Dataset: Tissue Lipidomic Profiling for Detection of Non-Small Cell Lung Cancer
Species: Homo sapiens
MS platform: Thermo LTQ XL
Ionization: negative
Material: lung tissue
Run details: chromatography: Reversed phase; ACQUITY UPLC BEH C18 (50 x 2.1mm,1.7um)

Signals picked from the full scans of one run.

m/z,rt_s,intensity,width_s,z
776.6022,818,2.6e5,12,1
849.6461,818,1.8e5,13,-
1187.7994,818,1.6e5,8,-
694.5954,818,1.5e5,13,-
165.0398,818,9.9e4,13,-
804.6327,818,8.6e4,32,-
812.6632,819,1.8e5,8,1
850.6379,819,1.4e5,8,-
662.6102,819,8.0e4,13,-
223.0276,819,8.0e4,13,-
606.5824,819,7.6e4,7,-
889.7019,819,7.4e4,6,-
196.0619,819,7.1e4,159,-
929.6378,819,6.4e4,6,-
668.5762,821,7.2e5,14,-
896.6778,821,2.5e5,7,1
820.6451,821,2.0e5,9,-
672.5713,821,1.1e5,6,-
162.0662,821,7.7e4,28,-
101.0229,821,7.6e4,59,-
195.0500,821,7.1e4,12,-
832.6199,822,6.6e5,6,1
875.6917,822,5.5e5,10,-
890.6952,822,4.2e5,8,1
129.0180,822,4.0e5,71,-
671.5779,822,1.3e5,14,-
632.5988,822,1.2e5,14,-
750.5863,822,9.6e4,7,-
948.7069,822,8.0e4,21,-
248.9601,822,7.8e4,14,-
249.0782,822,6.3e4,10,-
111.0186,822,5.7e4,6,-
279.0892,823,7.9e5,13,1
708.6189,823,5.7e5,12,-
760.5124,823,3.9e5,16,1
725.6054,823,1.8e5,14,-
139.0058,823,1.7e5,37,-
134.8934,823,1.6e5,9,-
868.6896,823,1.6e5,12,1
698.5856,823,1.5e5,13,-
811.5319,823,1.1e5,31,-
685.5443,823,1.1e5,9,-
147.0300,823,8.3e4,10,-
756.5921,824,7.9e5,9,1
898.6915,824,5.1e5,10,1
806.6050,824,4.4e5,16,1
730.5760,824,2.5e5,9,1
1034.7382,824,2.0e5,9,1
699.5900,824,1.8e5,12,-
218.0512,824,9.1e4,31,-
373.1415,824,7.3e4,8,-
117.0182,824,6.1e4,35,-
290.0689,825,2.5e5,14,-
836.6172,825,2.3e5,7,1
790.9751,825,1.1e5,9,-
786.6021,825,1.1e5,7,-
180.9722,825,6.6e4,10,-
782.6082,826,5.2e5,14,1
676.6256,826,4.1e5,9,1
910.6615,826,3.2e5,8,1
469.0212,826,2.3e5,10,-
299.9191,826,1.0e5,8,-
864.6692,826,8.3e4,7,-
892.6982,826,7.9e4,8,-
827.5927,826,5.5e4,15,-
728.6420,828,2.3e5,16,-
834.6406,828,1.6e5,12,-
924.5810,828,1.2e5,5,-
316.7391,828,7.1e4,6,-
858.6246,829,7.8e5,9,1
808.6241,829,5.6e5,10,1
650.6100,829,4.3e5,8,1
796.6288,829,1.9e5,10,-
888.6707,829,1.3e5,12,-
193.0511,829,6.6e4,21,-
115.0387,829,5.6e4,13,-
1194.8451,830,1.4e5,10,-
914.6795,830,1.1e5,12,-
791.4769,830,9.5e4,13,-
795.5675,830,8.4e4,38,-
142.0498,830,7.6e4,12,-
149.9933,830,6.8e4,14,-
774.5270,831,9.1e5,20,1
736.6481,831,2.9e5,9,1
624.5942,831,6.9e4,9,-
191.1069,831,6.4e4,22,-
884.6389,831,5.9e4,6,-
942.7026,832,2.4e5,6,1
812.6183,832,1.7e5,9,-
173.1563,832,1.7e5,9,-
724.6451,832,1.3e5,8,-
972.7382,832,1.3e5,8,-
836.6819,832,1.0e5,12,1
215.1753,832,9.2e4,7,-
173.4071,832,8.4e4,7,-
236.0571,832,7.4e4,9,-
689.6210,832,7.2e4,9,-
779.5781,832,7.0e4,16,-
166.0400,832,6.6e4,26,-
201.0409,832,6.2e4,21,-
